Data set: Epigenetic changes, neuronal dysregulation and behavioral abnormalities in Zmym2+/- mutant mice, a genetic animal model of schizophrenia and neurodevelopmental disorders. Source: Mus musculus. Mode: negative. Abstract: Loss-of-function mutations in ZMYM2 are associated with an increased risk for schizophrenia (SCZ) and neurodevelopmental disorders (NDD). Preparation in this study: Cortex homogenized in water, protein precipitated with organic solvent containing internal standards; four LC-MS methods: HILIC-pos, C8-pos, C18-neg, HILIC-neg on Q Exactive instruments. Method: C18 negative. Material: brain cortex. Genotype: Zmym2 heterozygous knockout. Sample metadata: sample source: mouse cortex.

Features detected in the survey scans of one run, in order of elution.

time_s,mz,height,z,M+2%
335,146.962,3.4e5,-,-
336,87.925,5.8e5,-,-
336,103.920,5.5e5,-,-
337,140.986,6.9e5,-,-
338,122.976,8.4e5,-,-
338,103.920,5.7e5,-,-
338,117.019,3.8e5,-,-
338,146.962,3.4e5,-,-
339,88.988,9.4e5,-,-
339,98.956,7.9e5,-,-
339,140.986,7.4e5,-,-
339,87.925,6.3e5,-,-
339,129.976,4.8e5,-,-
340,297.137,4.7e5,1,-
343,122.976,8.5e5,-,-
343,140.986,7.1e5,-,-
343,188.986,6.3e5,-,-
343,87.925,6.1e5,-,-
343,103.920,5.3e5,-,-
343,146.962,3.4e5,-,-
343,140.986,6.7e5,-,-
344,88.988,8.5e5,-,-
344,103.920,5.1e5,-,-
345,152.986,4.1e5,-,-
345,163.986,4.2e5,-,-
346,146.962,3.5e5,-,-
347,140.986,7.1e5,-,-
347,122.976,8.3e5,-,-
347,98.956,7.4e5,-,-
347,103.920,5.6e5,-,-
348,98.956,7.7e5,-,-
350,88.988,8.4e5,-,-
350,103.920,5.1e5,-,-
350,88.988,9.1e5,-,-
350,122.976,8.9e5,-,-
350,191.946,7.7e5,-,-
350,98.956,7.6e5,-,-
350,140.986,7.1e5,-,-
350,117.019,3.8e5,-,-
352,98.956,6.9e5,-,-
352,140.986,6.9e5,-,-
352,122.976,7.9e5,-,-
352,146.962,3.6e5,-,-
353,103.920,5.3e5,-,-
353,146.962,3.3e5,-,-
355,103.920,4.8e5,-,-
356,87.925,6.4e5,-,-
356,140.986,7.0e5,-,-
356,109.004,5.8e5,-,-
356,103.920,5.3e5,-,-
356,87.925,6.4e5,-,-
357,122.976,8.6e5,-,-
357,117.019,3.9e5,-,-
357,88.988,9.2e5,-,-
358,140.986,6.9e5,-,-
358,122.976,8.1e5,-,-
361,146.962,3.9e5,-,-
362,140.986,7.1e5,-,-
362,103.920,5.7e5,-,-
362,249.022,3.7e5,-,-
362,287.044,1.3e6,-,-
362,112.986,1.2e6,-,-
362,243.899,3.8e5,-,-
363,146.962,3.5e5,-,-
364,122.976,8.0e5,-,-
365,88.988,7.8e5,-,-
365,98.956,7.1e5,-,-
365,146.962,3.4e5,-,-
366,88.988,8.7e5,-,-
367,122.976,8.5e5,-,-
368,146.962,3.3e5,-,-
368,140.986,7.0e5,-,-
368,109.004,6.8e5,-,-
368,87.925,5.9e5,-,-
368,103.920,5.5e5,-,-
368,138.970,4.4e5,-,-
368,117.019,4.1e5,-,-
369,122.976,8.7e5,-,-
369,297.137,3.4e5,1,-
371,146.962,3.5e5,-,-
372,98.956,7.1e5,-,-
372,103.920,5.1e5,-,-
373,89.024,1.8e6,-,-
373,112.986,1.1e6,-,-
373,201.113,4.6e5,-,-
374,109.004,6.4e5,-,-
375,146.962,3.5e5,-,-
375,109.004,6.5e5,-,-
377,98.956,7.5e5,-,-
378,112.986,1.2e6,-,-
378,109.004,7.1e5,-,-
378,103.920,5.0e5,-,-
378,88.988,7.9e5,-,-
378,87.925,6.3e5,-,-
379,146.962,3.5e5,-,-
381,122.976,8.9e5,-,-
381,88.988,8.1e5,-,-
381,140.986,7.0e5,-,-
381,98.956,7.7e5,-,-
381,87.925,6.4e5,-,-
